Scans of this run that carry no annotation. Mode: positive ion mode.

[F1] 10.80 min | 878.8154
strong (>30%): 577.514 605.545 579.528 878.809 551.501
medium (5-30%): 578.524 607.557 861.787 875.995 604.537 549.486 265.253
weak (<5%): 239.237

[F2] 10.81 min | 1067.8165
strong (>30%): 873.711 1067.810 195.037
medium (5-30%): 872.706 909.789 184.072

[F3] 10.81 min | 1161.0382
strong (>30%): 1143.020 1161.029
medium (5-30%): 630.616
weak (<5%): 612.606 264.268

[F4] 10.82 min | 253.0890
strong (>30%): 195.037 116.969 59.063
medium (5-30%): 253.090 134.980

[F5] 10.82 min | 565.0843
strong (>30%): 371.054
medium (5-30%): 195.037 329.007 565.079
weak (<5%): 310.997

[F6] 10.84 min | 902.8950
strong (>30%): 603.531
medium (5-30%): 601.517 605.546 885.784

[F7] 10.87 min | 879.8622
strong (>30%): 606.551 578.520 580.535 577.517 605.548 579.532
medium (5-30%): 552.506 551.503 862.792 608.567 876.994
weak (<5%): 550.491

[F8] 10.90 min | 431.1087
strong (>30%): 237.084 195.036
medium (5-30%): 116.969 431.113

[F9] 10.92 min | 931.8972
strong (>30%): 632.563 604.533 631.560 603.530 634.582 602.520 914.820
medium (5-30%): 601.516 633.585 630.551 629.547 660.598 928.856 576.504

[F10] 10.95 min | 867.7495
strong (>30%): 580.534 579.531
medium (5-30%): 582.115
weak (<5%): 253.254

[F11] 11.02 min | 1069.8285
strong (>30%): 1069.824 195.036 875.722
medium (5-30%): 874.715 685.623
weak (<5%): 911.827 911.804 1052.025 116.969 873.745 685.602 599.497

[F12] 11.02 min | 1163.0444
strong (>30%): 1145.040 1163.045
medium (5-30%): 632.631
weak (<5%): 614.623

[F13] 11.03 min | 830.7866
strong (>30%): 830.788 533.527 559.544 689.641
medium (5-30%): 813.763 184.073 535.544 557.531 715.656 531.518
weak (<5%): 561.558 731.576 812.704

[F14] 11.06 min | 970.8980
strong (>30%): 673.611 671.597 601.517 953.844
medium (5-30%): 599.499 573.485 699.630 645.583 657.579 615.531 685.614

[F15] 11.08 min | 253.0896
strong (>30%): 195.037 116.969 59.063
medium (5-30%): 253.090 134.979

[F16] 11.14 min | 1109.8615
strong (>30%): 195.036 1109.868
medium (5-30%): 116.968

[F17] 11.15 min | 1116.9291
strong (>30%): 730.573 480.308
medium (5-30%): 339.291 392.292

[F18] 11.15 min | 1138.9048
strong (>30%): 1138.907 502.290 752.555
weak (<5%): 459.248

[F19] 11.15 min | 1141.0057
strong (>30%): 1141.000
medium (5-30%): 867.734 503.294 502.289 841.726 869.759 587.499 753.557 754.561 504.297
weak (<5%): 752.551 603.535 575.504 585.483

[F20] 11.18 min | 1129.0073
strong (>30%): 1129.007 575.503 855.743
medium (5-30%): 829.728 601.519 577.519 857.759 573.488 603.534 1111.980 549.487
weak (<5%): 831.745 547.473 599.503

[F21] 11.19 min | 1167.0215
strong (>30%): 1167.022
medium (5-30%): 867.742 895.770 869.758 893.758 601.518 587.501 613.518
weak (<5%): 780.588 585.487 603.533 881.765 599.501 615.534

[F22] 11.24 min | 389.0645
strong (>30%): 195.037
medium (5-30%): 116.969 371.056 389.066
weak (<5%): 134.979

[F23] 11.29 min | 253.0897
strong (>30%): 195.036 116.968 59.063
medium (5-30%): 253.090 134.979

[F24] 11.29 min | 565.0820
strong (>30%): 371.054
medium (5-30%): 195.036 329.006 565.083 310.997

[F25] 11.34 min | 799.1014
strong (>30%): 411.047 217.018 605.075
medium (5-30%): 799.104
weak (<5%): 587.062

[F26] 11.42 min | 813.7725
strong (>30%): 184.074
medium (5-30%): 795.686
weak (<5%): 633.634

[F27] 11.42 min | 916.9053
strong (>30%): 603.534 617.568 619.600
medium (5-30%): 577.514 631.565 645.618 899.847 59.063 575.500 659.596 643.601 601.521
weak (<5%): 549.488 633.573

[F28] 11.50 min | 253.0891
strong (>30%): 195.037 116.968 59.063
medium (5-30%): 253.092 134.979

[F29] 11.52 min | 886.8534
strong (>30%): 886.854 589.590 587.576
medium (5-30%): 184.074 869.830 601.520 589.520 587.507
weak (<5%): 879.731

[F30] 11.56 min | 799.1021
strong (>30%): 411.047 217.017 605.075
medium (5-30%): 799.102
weak (<5%): 587.061

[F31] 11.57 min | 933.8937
strong (>30%): 933.886
medium (5-30%): 634.599 633.595 923.833
weak (<5%): 851.700 59.063 916.877 604.540 603.519 606.551 930.900 875.692 564.538 875.727

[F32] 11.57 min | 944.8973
strong (>30%): 944.888 645.617 647.633
medium (5-30%): 673.649 927.871 671.632 575.506 601.514 603.533

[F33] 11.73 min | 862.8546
strong (>30%): 862.857 563.576 589.592
medium (5-30%): 591.606 561.561 563.503 533.529
weak (<5%): 589.522 845.830 535.543 577.517 547.545 519.515 575.575

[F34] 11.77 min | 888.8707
strong (>30%): 888.868 589.592
medium (5-30%): 617.620 589.517 703.659 603.532 591.606 561.559
weak (<5%): 871.847 591.542 615.611 575.502 601.526

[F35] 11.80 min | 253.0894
strong (>30%): 195.036 116.968 59.063
medium (5-30%): 253.091 134.978

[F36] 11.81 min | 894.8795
strong (>30%): 621.617 835.612
medium (5-30%): 711.623 593.585 877.859 565.552 689.643 551.505 649.650 607.563
weak (<5%): 579.539

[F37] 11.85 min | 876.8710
strong (>30%): 577.518 603.534
medium (5-30%): 576.507 605.543 691.649 575.501
weak (<5%): 859.777 579.529

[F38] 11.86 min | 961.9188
strong (>30%): 961.920 879.740
weak (<5%): 59.063 662.638 874.719 604.541 689.654 837.672 603.533 874.659 661.646 857.653

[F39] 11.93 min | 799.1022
strong (>30%): 411.046 217.018 605.074
medium (5-30%): 799.102
weak (<5%): 587.062

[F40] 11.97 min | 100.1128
strong (>30%): 55.057 83.088 100.114

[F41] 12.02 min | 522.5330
strong (>30%): 522.535
medium (5-30%): 505.505 448.453
weak (<5%): 184.073 434.436 195.038 465.475 112.114 372.966 520.913

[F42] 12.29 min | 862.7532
strong (>30%): 563.498 589.518 577.516
medium (5-30%): 603.537 575.497 677.645 591.531 780.549 775.525 565.507 591.558 689.632 563.533 676.633

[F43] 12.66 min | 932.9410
strong (>30%): 932.936 589.592 633.575 874.717
medium (5-30%): 561.555 633.652 632.569 603.532 575.572 605.545 100.112 603.604 604.536 631.563

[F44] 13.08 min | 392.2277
strong (>30%): 149.023 150.027
medium (5-30%): 392.230 271.940 113.060 167.034 286.895 263.019 168.037 314.925 331.954 280.162 195.036

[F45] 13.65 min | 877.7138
strong (>30%): 578.521 604.534 577.517
medium (5-30%): 603.533 692.653 877.725
weak (<5%): 576.506 860.776

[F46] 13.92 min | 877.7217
strong (>30%): 578.521 604.536 577.516
medium (5-30%): 603.533 692.652
weak (<5%): 576.508 860.775

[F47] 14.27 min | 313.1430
strong (>30%): 149.023 91.055
medium (5-30%): 205.086 269.035 313.142 105.029 295.087 226.986 59.062 187.033 284.092 296.232
weak (<5%): 295.224 256.100

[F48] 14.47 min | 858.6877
strong (>30%): 858.694
medium (5-30%): 184.073 673.610
weak (<5%): 773.524 775.536 798.524 717.671 195.036 793.547 743.690 763.521

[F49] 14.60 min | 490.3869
strong (>30%): 490.389 100.113 238.088 237.084 195.037
medium (5-30%): 196.039 296.138 295.141 116.968 432.108 254.093 386.000 473.298 83.087

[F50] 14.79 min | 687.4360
strong (>30%): 687.431
medium (5-30%): 678.920 433.027
weak (<5%): 239.001 133.086 627.060 177.111 430.087 393.038 609.046 221.138 89.060 265.259 419.257

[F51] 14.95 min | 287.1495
strong (>30%): 116.968 113.062 270.279 227.042 270.250 270.214 252.204 59.063
medium (5-30%): 193.001 146.912 150.954 227.020 104.994 195.002

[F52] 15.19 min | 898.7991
strong (>30%): 601.518 599.503 881.760
medium (5-30%): 713.647 184.073 603.536 207.998 691.647 838.687
weak (<5%): 811.577 881.583

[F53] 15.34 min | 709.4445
strong (>30%): 709.446
medium (5-30%): 700.934 133.086 605.063 411.044 441.238
weak (<5%): 217.018 589.557 587.043 177.115 649.166 455.007 89.060 605.082

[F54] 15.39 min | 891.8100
strong (>30%): 891.809
medium (5-30%): 804.558 59.062
weak (<5%): 809.644 592.529 591.533 604.539 706.650 697.474 853.570 833.667 592.553 831.494 831.936

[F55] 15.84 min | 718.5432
strong (>30%): 603.534 718.547 577.517
medium (5-30%): 524.550 184.074 701.501

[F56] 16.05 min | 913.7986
strong (>30%): 913.798
medium (5-30%): 826.568 59.063
weak (<5%): 853.584 850.485 544.318 853.536 631.348 543.317 825.550 853.510 566.215 853.937 630.347

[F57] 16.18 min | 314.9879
strong (>30%): 314.988
medium (5-30%): 256.965 254.976 227.023 255.001 232.990 255.048 194.960 98.977 159.033 59.063 256.992 280.233 298.246

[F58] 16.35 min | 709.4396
strong (>30%): 709.447
medium (5-30%): 700.931 605.064 611.488 455.008 133.087 441.238
weak (<5%): 217.019 594.578 587.044 237.087 177.111 649.132 411.049

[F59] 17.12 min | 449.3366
strong (>30%): 59.063 449.338 195.036
medium (5-30%): 238.998 388.944 368.337 116.967 272.977 322.971 197.037 255.193 232.983 255.093 389.027

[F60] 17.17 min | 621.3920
strong (>30%): 621.393
medium (5-30%): 427.013 612.882 603.031 217.017 133.085 324.905
weak (<5%): 232.986 89.061 177.112 526.223 221.138 473.029 195.038

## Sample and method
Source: Mus musculus
Study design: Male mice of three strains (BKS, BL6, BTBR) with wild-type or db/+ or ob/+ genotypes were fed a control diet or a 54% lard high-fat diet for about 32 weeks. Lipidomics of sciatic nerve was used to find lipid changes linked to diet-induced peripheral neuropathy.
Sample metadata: time: 36 weeks of age; method: QTOF positive mode; treatment: control diet; strain: BKS (C57BLKS/J); material: sciatic nerve; genotype: wild type
Title: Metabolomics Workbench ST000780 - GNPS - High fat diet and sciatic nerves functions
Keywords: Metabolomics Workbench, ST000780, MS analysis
